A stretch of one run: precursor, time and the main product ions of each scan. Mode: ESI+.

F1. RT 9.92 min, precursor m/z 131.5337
<x>79.000 79.019 88.005 97.010 100.015 111.021 115.964 116.972 122.020</x>
<h>0.13 0.05 1.00 0.12 0.02 0.06 0.13 0.03 0.05</h>

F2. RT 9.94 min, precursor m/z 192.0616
<x>68.983 82.014 100.025 110.009 113.964 123.965 128.020 146.030 151.036 169.035</x>
<h>0.03 0.08 0.06 0.31 0.03 0.06 1.00 0.12 0.12 0.04</h>

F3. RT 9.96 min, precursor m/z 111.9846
<x>79.997 80.035 88.005 89.003 98.008</x>
<h>0.14 0.03 0.08 1.00 0.16</h>

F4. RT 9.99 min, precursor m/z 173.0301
<x>99.004 104.009 122.020 130.967 132.004 145.036 148.977 149.977 150.014 173.030</x>
<h>0.04 0.07 0.34 0.03 0.35 0.02 0.04 0.02 1.00 0.06</h>

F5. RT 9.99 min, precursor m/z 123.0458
<x>56.966 57.080 58.069 61.008 70.013 79.019 82.014 88.024 100.025 113.905</x>
<h>0.35 0.04 0.04 0.09 0.86 1.00 0.21 0.10 0.23 0.04</h>

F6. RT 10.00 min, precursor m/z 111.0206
<x>79.000 79.018 88.005 97.010 98.962</x>
<h>0.27 0.04 1.00 0.11 0.03</h>

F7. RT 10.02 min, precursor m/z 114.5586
<x>62.025 63.077 64.023 66.049 69.070 71.030 81.996 82.995 91.001 94.046</x>
<h>0.53 0.04 0.04 0.05 0.08 1.00 0.10 0.12 0.15 0.05</h>

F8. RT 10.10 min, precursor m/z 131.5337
<x>79.000 79.018 88.005 94.000 97.010 100.014 115.964 116.972 122.019 122.848</x>
<h>0.18 0.06 1.00 0.03 0.09 0.03 0.14 0.03 0.07 0.02</h>

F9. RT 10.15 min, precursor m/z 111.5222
<x>56.966 60.045 79.000 79.018 79.997 80.035 88.005 89.003 97.010 98.008</x>
<h>0.05 0.02 0.18 0.05 0.11 0.03 1.00 0.66 0.15 0.08</h>

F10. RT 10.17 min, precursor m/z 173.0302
<x>89.940 99.004 104.009 122.020 130.967 132.004 148.977 149.980 150.014 173.030</x>
<h>0.03 0.04 0.06 0.37 0.04 0.35 0.05 0.03 1.00 0.07</h>

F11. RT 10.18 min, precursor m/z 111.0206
<x>56.965 69.994 77.999 79.000 79.018 88.005 97.010</x>
<h>0.03 0.02 0.02 0.25 0.05 1.00 0.12</h>

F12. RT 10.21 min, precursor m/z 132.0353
<x>79.000 79.997 88.005 89.003 97.010 98.008 111.021 115.964 117.960 122.019</x>
<h>0.16 0.10 1.00 0.62 0.12 0.11 0.08 0.11 0.09 0.16</h>

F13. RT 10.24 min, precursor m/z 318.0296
<x>55.935 119.050 179.987 195.982 209.998 213.992 218.957 253.987 271.998 277.003</x>
<h>0.08 0.49 0.08 0.15 0.20 0.09 0.12 1.00 0.13 0.19</h>

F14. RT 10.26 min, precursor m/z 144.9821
<x>62.930 93.037 103.956 104.009 117.070 121.966 122.020 137.137 144.982</x>
<h>0.10 0.03 0.11 0.07 0.03 0.77 1.00 0.02 0.09</h>

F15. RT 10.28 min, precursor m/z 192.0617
<x>68.983 82.014 96.996 100.025 110.009 123.965 128.020 146.030 151.035 169.035</x>
<h>0.05 0.08 0.04 0.07 0.33 0.08 1.00 0.13 0.11 0.04</h>

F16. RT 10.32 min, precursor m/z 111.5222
<x>56.966 79.000 79.018 79.997 88.005 89.003 97.010 98.008</x>
<h>0.02 0.22 0.03 0.14 1.00 0.69 0.10 0.10</h>

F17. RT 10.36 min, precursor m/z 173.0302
<x>99.004 104.009 122.020 130.967 132.004 145.035 148.977 149.979 150.014 173.030</x>
<h>0.04 0.06 0.34 0.04 0.33 0.03 0.04 0.03 1.00 0.08</h>

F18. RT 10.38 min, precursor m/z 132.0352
<x>79.000 79.997 88.005 89.003 97.010 98.008 111.021 115.965 117.960 122.019</x>
<h>0.17 0.14 1.00 0.59 0.16 0.10 0.06 0.15 0.07 0.12</h>

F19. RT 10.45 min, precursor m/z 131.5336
<x>79.000 79.018 88.005 97.010 111.021 115.964 116.972 122.019</x>
<h>0.18 0.11 1.00 0.11 0.05 0.10 0.05 0.03</h>

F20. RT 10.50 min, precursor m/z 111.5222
<x>56.966 79.000 79.019 79.997 80.035 88.005 89.003 89.040 97.010 98.008</x>
<h>0.04 0.17 0.05 0.10 0.03 1.00 0.63 0.02 0.11 0.06</h>

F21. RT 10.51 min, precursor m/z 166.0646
<x>84.012 101.026 102.022 115.964 120.032 120.081 124.978 125.038 142.967 143.049</x>
<h>0.37 0.07 1.00 0.13 0.18 0.06 0.10 0.16 0.90 0.07</h>

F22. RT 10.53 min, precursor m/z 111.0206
<x>79.000 88.005 97.010</x>
<h>0.23 1.00 0.08</h>

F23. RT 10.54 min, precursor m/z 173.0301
<x>89.940 99.004 104.009 122.020 128.951 132.004 148.977 149.981 150.014 173.030</x>
<h>0.03 0.04 0.07 0.37 0.03 0.35 0.06 0.04 1.00 0.07</h>

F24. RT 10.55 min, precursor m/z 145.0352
<x>61.885 62.930 80.940 93.037 97.008 103.956 104.009 121.966 122.020 145.035</x>
<h>0.02 0.11 0.02 0.03 0.02 0.13 0.08 0.97 1.00 0.09</h>

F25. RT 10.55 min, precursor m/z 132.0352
<x>79.000 79.997 88.005 89.003 97.010 98.008 111.021 115.964 117.960 122.019</x>
<h>0.15 0.14 1.00 0.71 0.19 0.15 0.08 0.12 0.12 0.11</h>

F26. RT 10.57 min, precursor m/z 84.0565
<x>56.050 66.942 68.016 84.056</x>
<h>0.37 0.04 0.06 1.00</h>

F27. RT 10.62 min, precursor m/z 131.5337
<x>70.013 79.000 79.018 88.005 94.041 97.010 107.017 111.021 115.964 122.019</x>
<h>0.02 0.16 0.08 1.00 0.02 0.11 0.02 0.05 0.14 0.04</h>

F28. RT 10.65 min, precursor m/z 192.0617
<x>82.014 86.993 96.996 100.025 110.009 123.965 128.020 146.030 151.035 169.035</x>
<h>0.07 0.03 0.04 0.06 0.28 0.07 1.00 0.11 0.11 0.04</h>

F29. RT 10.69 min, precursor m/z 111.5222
<x>56.965 79.000 79.018 79.997 88.005 89.003 97.010 98.008</x>
<h>0.03 0.17 0.04 0.10 1.00 0.63 0.10 0.09</h>

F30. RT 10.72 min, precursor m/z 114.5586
<x>62.025 69.071 71.030 73.048 76.021 81.996 82.995 83.038 91.001 92.000</x>
<h>0.29 0.05 1.00 0.05 0.04 0.12 0.14 0.05 0.11 0.07</h>

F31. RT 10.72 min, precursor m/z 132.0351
<x>78.999 79.018 79.997 88.005 89.003 97.010 98.008 115.964 117.960 122.019</x>
<h>0.09 0.07 0.09 1.00 0.74 0.14 0.13 0.12 0.08 0.11</h>

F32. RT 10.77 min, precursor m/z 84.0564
<x>54.962 56.050 84.056</x>
<h>0.05 0.34 1.00</h>

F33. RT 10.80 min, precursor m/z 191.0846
<x>72.938 105.963 113.964 131.974 141.959 149.957 159.969 167.977 168.025 191.085</x>
<h>0.13 0.32 0.68 0.15 0.20 0.33 0.11 0.17 0.13 1.00</h>

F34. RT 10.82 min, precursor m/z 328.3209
<x>95.016 217.993 218.005 235.870 245.894 263.866 263.891 263.905 281.915 286.921</x>
<h>0.06 0.10 0.07 0.10 0.10 0.07 0.13 1.00 0.13 0.17</h>

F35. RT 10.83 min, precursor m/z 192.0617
<x>68.983 82.014 86.993 96.995 100.025 110.009 123.965 128.020 146.030 151.035</x>
<h>0.03 0.08 0.03 0.03 0.07 0.32 0.05 1.00 0.13 0.14</h>

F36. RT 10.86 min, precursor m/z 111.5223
<x>56.965 60.045 79.000 79.997 88.005 89.003 97.010 98.008 100.011</x>
<h>0.04 0.02 0.18 0.12 1.00 0.61 0.12 0.10 0.02</h>

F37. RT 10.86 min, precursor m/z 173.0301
<x>99.004 104.009 122.020 128.951 130.967 132.004 148.977 149.979 150.014 173.030</x>
<h>0.04 0.07 0.37 0.04 0.05 0.39 0.05 0.03 1.00 0.10</h>

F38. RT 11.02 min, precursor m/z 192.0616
<x>82.014 86.993 96.996 100.025 110.009 123.965 128.020 146.030 151.035 169.035</x>
<h>0.09 0.04 0.04 0.08 0.32 0.08 1.00 0.13 0.14 0.04</h>

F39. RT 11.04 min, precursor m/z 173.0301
<x>89.940 99.004 104.009 122.020 128.951 130.966 132.004 148.977 150.014 173.030</x>
<h>0.04 0.06 0.05 0.39 0.05 0.05 0.36 0.05 1.00 0.10</h>

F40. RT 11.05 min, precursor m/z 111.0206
<x>56.966 60.045 70.013 79.000 79.019 88.005 97.010</x>
<h>0.02 0.03 0.03 0.31 0.06 1.00 0.12</h>

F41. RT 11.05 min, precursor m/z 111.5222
<x>56.966 79.000 79.018 79.997 88.005 89.003 91.006 97.010 98.008</x>
<h>0.03 0.20 0.03 0.10 1.00 0.67 0.02 0.15 0.09</h>

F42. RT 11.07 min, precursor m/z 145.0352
<x>62.930 76.893 93.037 103.956 104.009 121.966 122.019 145.035</x>
<h>0.14 0.02 0.02 0.15 0.04 1.00 0.60 0.07</h>

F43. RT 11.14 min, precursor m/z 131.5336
<x>79.000 79.018 88.005 94.009 97.010 111.021 115.964</x>
<h>0.23 0.07 1.00 0.02 0.10 0.03 0.15</h>

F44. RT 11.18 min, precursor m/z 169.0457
<x>100.025 110.009 113.964 118.035 123.117 128.019 130.967 146.030 164.040 169.046</x>
<h>0.20 0.18 0.25 0.28 0.17 0.62 0.16 1.00 0.15 0.14</h>

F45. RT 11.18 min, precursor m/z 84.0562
<x>56.050 72.941 84.056</x>
<h>0.51 0.06 1.00</h>

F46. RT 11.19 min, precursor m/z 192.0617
<x>82.014 86.993 96.996 100.025 110.009 123.965 128.020 146.030 151.036 169.035</x>
<h>0.07 0.04 0.04 0.06 0.26 0.05 1.00 0.13 0.12 0.04</h>

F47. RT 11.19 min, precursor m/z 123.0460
<x>56.965 61.008 70.013 79.019 82.014 88.024 100.025 120.891</x>
<h>0.29 0.11 0.70 1.00 0.11 0.07 0.15 0.04</h>

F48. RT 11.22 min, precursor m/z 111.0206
<x>56.966 79.000 88.005 93.003 97.010</x>
<h>0.04 0.35 1.00 0.02 0.10</h>

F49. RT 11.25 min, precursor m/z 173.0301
<x>89.940 104.009 122.020 128.951 130.966 132.004 148.977 149.978 150.014 173.030</x>
<h>0.04 0.09 0.35 0.05 0.05 0.37 0.07 0.05 1.00 0.10</h>

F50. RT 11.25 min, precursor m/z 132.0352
<x>79.000 79.997 88.005 89.003 97.010 98.008 100.014 112.018 115.965 122.020</x>
<h>0.11 0.11 1.00 0.71 0.17 0.10 0.09 0.07 0.15 0.07</h>

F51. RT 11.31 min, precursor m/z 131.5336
<x>56.027 69.034 79.000 79.018 88.005 97.010 100.014 111.021 115.964 116.972</x>
<h>0.02 0.02 0.23 0.06 1.00 0.11 0.04 0.06 0.13 0.04</h>

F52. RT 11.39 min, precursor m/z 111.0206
<x>79.000 88.005 97.010</x>
<h>0.25 1.00 0.10</h>

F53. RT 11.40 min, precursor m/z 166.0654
<x>84.012 101.026 102.022 115.964 120.033 120.081 121.987 124.956 125.038 142.967</x>
<h>0.43 0.06 0.76 0.14 0.22 0.06 0.09 0.07 0.18 1.00</h>

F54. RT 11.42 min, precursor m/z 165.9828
<x>83.930 84.012 102.022 120.033 121.987 125.038 130.993 142.967 143.048 165.983</x>
<h>0.07 0.41 0.89 0.22 0.07 0.22 0.07 1.00 0.08 0.16</h>

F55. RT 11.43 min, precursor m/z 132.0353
<x>79.000 79.018 79.997 88.005 89.003 97.010 98.008 111.020 115.964 117.960</x>
<h>0.12 0.07 0.08 1.00 0.54 0.13 0.10 0.06 0.12 0.06</h>

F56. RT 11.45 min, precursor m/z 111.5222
<x>56.965 79.000 79.997 80.035 88.005 89.003 97.010 98.008</x>
<h>0.02 0.18 0.14 0.02 1.00 0.62 0.10 0.06</h>

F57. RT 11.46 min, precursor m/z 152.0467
<x>69.994 79.000 79.018 88.005 97.010 100.014 111.021 115.964 133.975 138.980</x>
<h>0.04 0.23 0.14 1.00 0.15 0.07 0.46 0.13 0.08 0.09</h>

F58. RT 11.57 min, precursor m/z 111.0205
<x>60.045 79.000 88.005 97.010</x>
<h>0.03 0.31 1.00 0.09</h>

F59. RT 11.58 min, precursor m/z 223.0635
<x>86.061 140.961 149.023 158.971 176.980 181.986 194.991 199.997 207.033 223.064</x>
<h>0.07 0.09 0.11 0.17 0.63 0.12 0.07 1.00 0.14 0.43</h>

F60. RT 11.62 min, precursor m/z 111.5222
<x>56.965 79.000 79.018 79.997 88.005 89.003 97.010 98.008</x>
<h>0.03 0.16 0.04 0.13 1.00 0.68 0.14 0.09</h>

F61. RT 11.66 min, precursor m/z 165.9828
<x>83.930 84.012 102.022 115.965 120.033 121.987 124.957 125.038 142.967 165.983</x>
<h>0.05 0.31 0.86 0.06 0.17 0.05 0.05 0.18 1.00 0.11</h>

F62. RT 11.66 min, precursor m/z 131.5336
<x>79.000 79.018 88.005 97.010 100.014 111.021 115.964</x>
<h>0.20 0.04 1.00 0.12 0.03 0.07 0.13</h>

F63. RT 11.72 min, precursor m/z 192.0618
<x>68.983 82.014 86.993 96.996 100.025 110.009 123.965 128.020 146.030 151.035</x>
<h>0.04 0.06 0.03 0.04 0.08 0.30 0.05 1.00 0.13 0.15</h>

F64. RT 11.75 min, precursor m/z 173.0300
<x>104.009 122.020 128.951 130.967 131.967 132.004 148.977 149.978 150.014 173.030</x>
<h>0.06 0.38 0.07 0.08 0.05 0.40 0.09 0.08 1.00 0.09</h>

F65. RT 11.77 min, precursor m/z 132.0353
<x>79.000 79.997 88.005 89.003 97.010 98.008 100.014 111.021 112.018 115.965</x>
<h>0.11 0.10 1.00 0.69 0.15 0.11 0.06 0.09 0.05 0.13</h>

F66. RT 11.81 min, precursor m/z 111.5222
<x>56.966 79.000 79.018 79.997 88.005 89.003 97.010 98.008</x>
<h>0.03 0.18 0.04 0.14 1.00 0.64 0.12 0.07</h>

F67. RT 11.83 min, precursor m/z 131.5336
<x>79.000 79.018 88.005 91.009 97.010 100.014 111.021 115.965 116.972 128.043</x>
<h>0.27 0.04 1.00 0.04 0.07 0.04 0.06 0.14 0.03 0.02</h>

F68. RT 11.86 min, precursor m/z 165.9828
<x>84.012 101.026 102.022 115.964 120.033 124.957 125.038 142.967 143.048 165.983</x>
<h>0.34 0.08 0.72 0.11 0.19 0.08 0.14 1.00 0.06 0.11</h>

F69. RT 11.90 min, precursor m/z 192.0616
<x>82.014 96.996 100.025 110.009 118.984 123.965 128.020 146.030 151.035 169.035</x>
<h>0.06 0.05 0.06 0.27 0.04 0.05 1.00 0.11 0.15 0.03</h>

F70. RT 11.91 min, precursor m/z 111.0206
<x>61.913 78.000 79.000 79.019 87.005 88.005 93.003 97.010</x>
<h>0.02 0.02 0.30 0.05 0.02 1.00 0.02 0.09</h>

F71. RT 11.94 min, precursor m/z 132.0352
<x>79.000 79.997 88.005 89.003 97.010 98.008 100.014 111.020 115.964 117.960</x>
<h>0.13 0.08 1.00 0.65 0.13 0.13 0.06 0.07 0.13 0.07</h>

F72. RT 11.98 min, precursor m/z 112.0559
<x>79.997 80.035 88.005 89.003 98.008</x>
<h>0.15 0.03 0.04 1.00 0.12</h>

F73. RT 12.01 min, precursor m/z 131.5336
<x>59.059 79.000 79.018 88.005 97.010 100.014 109.855 111.021 115.964 116.972</x>
<h>0.03 0.29 0.11 1.00 0.14 0.04 0.03 0.07 0.17 0.04</h>

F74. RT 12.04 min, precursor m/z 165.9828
<x>84.012 102.022 115.964 120.033 121.987 124.956 125.038 142.967 143.048 165.983</x>
<h>0.18 0.54 0.06 0.14 0.07 0.08 0.10 1.00 0.07 0.09</h>

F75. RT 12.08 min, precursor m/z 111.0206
<x>56.965 60.045 67.887 77.999 79.000 79.019 88.005 97.010</x>
<h>0.03 0.03 0.02 0.02 0.30 0.04 1.00 0.12</h>

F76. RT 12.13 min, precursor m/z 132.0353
<x>79.000 79.997 88.005 89.003 97.010 98.008 111.021 112.018 115.964 117.960</x>
<h>0.11 0.10 1.00 0.66 0.20 0.13 0.11 0.07 0.15 0.08</h>

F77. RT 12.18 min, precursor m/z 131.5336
<x>79.000 79.018 88.005 97.010 100.014 111.021 115.964 129.949</x>
<h>0.25 0.04 1.00 0.13 0.03 0.07 0.14 0.02</h>

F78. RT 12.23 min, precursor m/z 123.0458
<x>55.903 56.965 61.008 70.013 77.896 79.018 82.015 88.024 95.963 100.025</x>
<h>0.05 0.38 0.10 0.74 0.05 1.00 0.17 0.09 0.05 0.20</h>

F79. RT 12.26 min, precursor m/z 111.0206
<x>79.000 88.005 89.007 97.010</x>
<h>0.34 1.00 0.02 0.11</h>

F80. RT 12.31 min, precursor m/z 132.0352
<x>78.999 79.997 88.005 89.002 97.010 98.008 100.014 111.020 115.964 117.960</x>
<h>0.17 0.11 1.00 0.63 0.12 0.06 0.06 0.04 0.13 0.08</h>

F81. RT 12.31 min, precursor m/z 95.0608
<x>62.024 63.023 67.055 71.030 72.029 81.034 83.038</x>
<h>0.04 0.35 0.03 0.09 1.00 0.04 0.03</h>

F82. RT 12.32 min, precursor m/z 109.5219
<x>65.993 72.938 74.998 77.999 86.007 87.005</x>
<h>0.04 0.03 0.04 1.00 0.03 1.00</h>

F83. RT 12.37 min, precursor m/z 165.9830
<x>84.012 102.022 115.965 116.972 120.033 121.987 124.957 125.038 142.967 165.983</x>
<h>0.26 0.58 0.09 0.04 0.10 0.04 0.04 0.09 1.00 0.13</h>

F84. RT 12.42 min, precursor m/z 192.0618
<x>82.014 96.996 100.025 110.009 118.984 123.965 128.020 146.030 150.022 151.035</x>
<h>0.04 0.05 0.09 0.29 0.04 0.08 1.00 0.13 0.04 0.17</h>

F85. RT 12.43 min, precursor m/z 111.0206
<x>56.966 79.000 79.018 87.005 88.005 97.010</x>
<h>0.03 0.33 0.07 0.02 1.00 0.09</h>

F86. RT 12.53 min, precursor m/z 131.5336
<x>62.093 79.000 79.019 88.005 97.010 111.021 115.964</x>
<h>0.02 0.25 0.05 1.00 0.10 0.07 0.15</h>

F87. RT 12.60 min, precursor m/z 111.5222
<x>56.966 79.000 79.018 79.997 88.005 89.003 91.006 97.010 98.008</x>
<h>0.02 0.20 0.03 0.14 1.00 0.62 0.03 0.13 0.09</h>

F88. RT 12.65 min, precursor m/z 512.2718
<x>83.955 166.946 176.930 194.941 212.952 217.957 221.025 235.967 299.755 433.205</x>
<h>0.06 0.10 0.09 1.00 0.36 0.87 0.07 0.15 0.06 0.07</h>

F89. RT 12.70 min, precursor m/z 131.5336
<x>75.095 79.000 79.018 88.005 97.010 100.015 108.984 111.021 115.964 116.972</x>
<h>0.02 0.23 0.03 1.00 0.10 0.03 0.02 0.10 0.14 0.04</h>

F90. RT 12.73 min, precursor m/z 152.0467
<x>69.994 79.000 79.019 88.005 97.010 100.014 111.021 115.964 133.975 138.980</x>
<h>0.04 0.22 0.10 1.00 0.12 0.07 0.52 0.12 0.08 0.09</h>

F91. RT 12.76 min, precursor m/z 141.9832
<x>59.931 88.013 90.066 91.885 100.957 118.968 128.962 138.935 141.983</x>
<h>0.11 0.03 0.03 0.03 0.03 1.00 0.04 0.03 0.12</h>

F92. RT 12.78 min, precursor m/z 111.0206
<x>77.999 79.000 88.005 97.010</x>
<h>0.04 0.31 1.00 0.09</h>

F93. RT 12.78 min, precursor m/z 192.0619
<x>68.983 82.014 86.993 96.996 100.025 110.009 123.965 128.019 146.030 151.035</x>
<h>0.04 0.07 0.04 0.05 0.07 0.30 0.07 1.00 0.13 0.17</h>

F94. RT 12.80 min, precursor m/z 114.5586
<x>62.025 71.030 80.035 81.996 82.995 91.001 91.058 92.000 94.046 100.024</x>
<h>0.31 1.00 0.05 0.07 0.13 0.18 0.03 0.10 0.10 0.03</h>

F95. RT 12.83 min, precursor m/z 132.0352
<x>79.000 79.997 88.005 89.003 97.010 98.008 100.014 111.021 115.964 117.960</x>
<h>0.21 0.11 1.00 0.69 0.14 0.08 0.09 0.06 0.16 0.09</h>

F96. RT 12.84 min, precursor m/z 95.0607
<x>62.025 63.023 67.055 71.030 72.029 81.034 83.038 84.012</x>
<h>0.03 0.39 0.02 0.11 1.00 0.03 0.05 0.03</h>

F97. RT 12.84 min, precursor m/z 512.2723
<x>166.946 176.930 194.941 212.951 217.957 219.984 230.961 235.967 258.983 300.749</x>
<h>0.12 0.08 1.00 0.37 1.00 0.09 0.06 0.16 0.07 0.07</h>

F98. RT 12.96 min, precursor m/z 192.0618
<x>72.045 82.014 86.993 96.996 100.025 110.009 123.965 128.020 146.030 151.035</x>
<h>0.04 0.08 0.04 0.08 0.08 0.29 0.07 1.00 0.12 0.18</h>

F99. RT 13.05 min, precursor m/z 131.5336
<x>67.907 70.076 76.030 79.000 88.005 91.009 97.010 111.021 115.964 116.972</x>
<h>0.02 0.02 0.02 0.32 1.00 0.02 0.08 0.05 0.15 0.04</h>

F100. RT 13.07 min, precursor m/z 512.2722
<x>166.946 194.941 212.951 216.096 217.957 219.984 234.181 235.967 258.983 415.196</x>
<h>0.11 0.92 0.34 0.16 1.00 0.07 0.06 0.13 0.11 0.06</h>

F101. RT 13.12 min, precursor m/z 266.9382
<x>119.049 185.129 194.134 202.896 203.139 212.145 220.906 226.155 238.917 243.922</x>
<h>0.40 0.23 1.00 0.15 0.97 0.12 0.25 0.09 0.04 0.04</h>

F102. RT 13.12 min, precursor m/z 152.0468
<x>69.994 79.000 79.019 88.005 97.010 100.014 111.021 115.964 133.975 138.980</x>
<h>0.04 0.21 0.09 1.00 0.13 0.08 0.54 0.13 0.09 0.09</h>

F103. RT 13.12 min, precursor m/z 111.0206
<x>78.000 79.000 88.005 97.010</x>
<h>0.03 0.28 1.00 0.07</h>

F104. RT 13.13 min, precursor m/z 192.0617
<x>68.983 82.015 96.996 100.025 110.009 123.965 128.020 146.030 151.035 169.035</x>
<h>0.04 0.07 0.07 0.08 0.29 0.07 1.00 0.12 0.15 0.03</h>

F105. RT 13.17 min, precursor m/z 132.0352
<x>79.000 79.997 88.005 89.003 97.010 98.007 100.014 111.020 115.964 117.960</x>
<h>0.20 0.12 1.00 0.64 0.12 0.08 0.09 0.09 0.12 0.09</h>

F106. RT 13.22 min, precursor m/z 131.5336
<x>79.000 79.018 88.005 91.995 97.010 109.049 111.021 115.965 116.972</x>
<h>0.30 0.08 1.00 0.03 0.13 0.02 0.05 0.17 0.03</h>

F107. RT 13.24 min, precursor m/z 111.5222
<x>56.965 79.000 79.018 79.997 80.035 88.005 89.003 97.010 98.008 100.011</x>
<h>0.03 0.20 0.04 0.12 0.03 1.00 0.54 0.11 0.10 0.03</h>

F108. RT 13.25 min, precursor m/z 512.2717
<x>166.946 176.930 194.941 205.969 212.951 217.957 219.985 235.966 258.983 415.196</x>
<h>0.12 0.07 0.89 0.06 0.32 1.00 0.07 0.16 0.10 0.09</h>

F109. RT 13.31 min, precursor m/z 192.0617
<x>72.045 82.014 86.993 96.996 100.025 110.009 123.965 128.020 146.030 151.035</x>
<h>0.04 0.07 0.03 0.07 0.10 0.27 0.05 1.00 0.10 0.18</h>

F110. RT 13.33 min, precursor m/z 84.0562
<x>50.012 56.050 84.056</x>
<h>0.06 0.77 1.00</h>

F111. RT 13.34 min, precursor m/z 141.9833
<x>52.071 59.931 72.991 100.957 118.968 128.963 141.983</x>
<h>0.03 0.10 0.03 0.11 1.00 0.04 0.16</h>

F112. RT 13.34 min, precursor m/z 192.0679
<x>68.983 82.014 96.996 100.025 110.009 123.965 128.020 146.030 151.035 192.069</x>
<h>0.04 0.08 0.08 0.08 0.32 0.07 1.00 0.12 0.17 0.32</h>

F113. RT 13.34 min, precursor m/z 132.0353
<x>79.000 79.997 88.005 89.003 97.010 98.008 100.014 112.018 115.965 117.960</x>
<h>0.20 0.14 1.00 0.66 0.12 0.07 0.10 0.08 0.18 0.09</h>

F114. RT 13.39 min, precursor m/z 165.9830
<x>83.930 84.012 102.022 115.964 120.033 121.987 124.957 125.038 142.967 165.983</x>
<h>0.05 0.15 0.34 0.08 0.08 0.03 0.07 0.04 1.00 0.18</h>

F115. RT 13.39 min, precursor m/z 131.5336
<x>68.080 79.000 88.005 91.009 97.010 111.021 115.964 116.972 125.159</x>
<h>0.03 0.37 1.00 0.03 0.10 0.05 0.17 0.04 0.03</h>

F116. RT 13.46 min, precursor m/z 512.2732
<x>166.946 194.941 205.969 212.951 216.089 216.101 217.957 219.985 235.967 258.983</x>
<h>0.11 0.96 0.09 0.28 0.07 0.13 1.00 0.09 0.14 0.08</h>

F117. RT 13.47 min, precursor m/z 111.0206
<x>69.994 77.999 79.000 88.005 94.881 97.010</x>
<h>0.03 0.03 0.38 1.00 0.02 0.07</h>

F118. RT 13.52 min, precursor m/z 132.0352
<x>79.000 79.997 88.005 89.003 97.010 98.008 100.014 111.021 115.964 117.960</x>
<h>0.20 0.12 1.00 0.61 0.10 0.06 0.07 0.09 0.09 0.07</h>

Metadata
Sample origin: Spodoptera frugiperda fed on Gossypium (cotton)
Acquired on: Q Exactive
Preparation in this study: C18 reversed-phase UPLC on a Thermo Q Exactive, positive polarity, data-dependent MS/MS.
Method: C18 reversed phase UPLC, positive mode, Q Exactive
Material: larval midgut content
Study: Massive Cotton pos gutcontent faeces
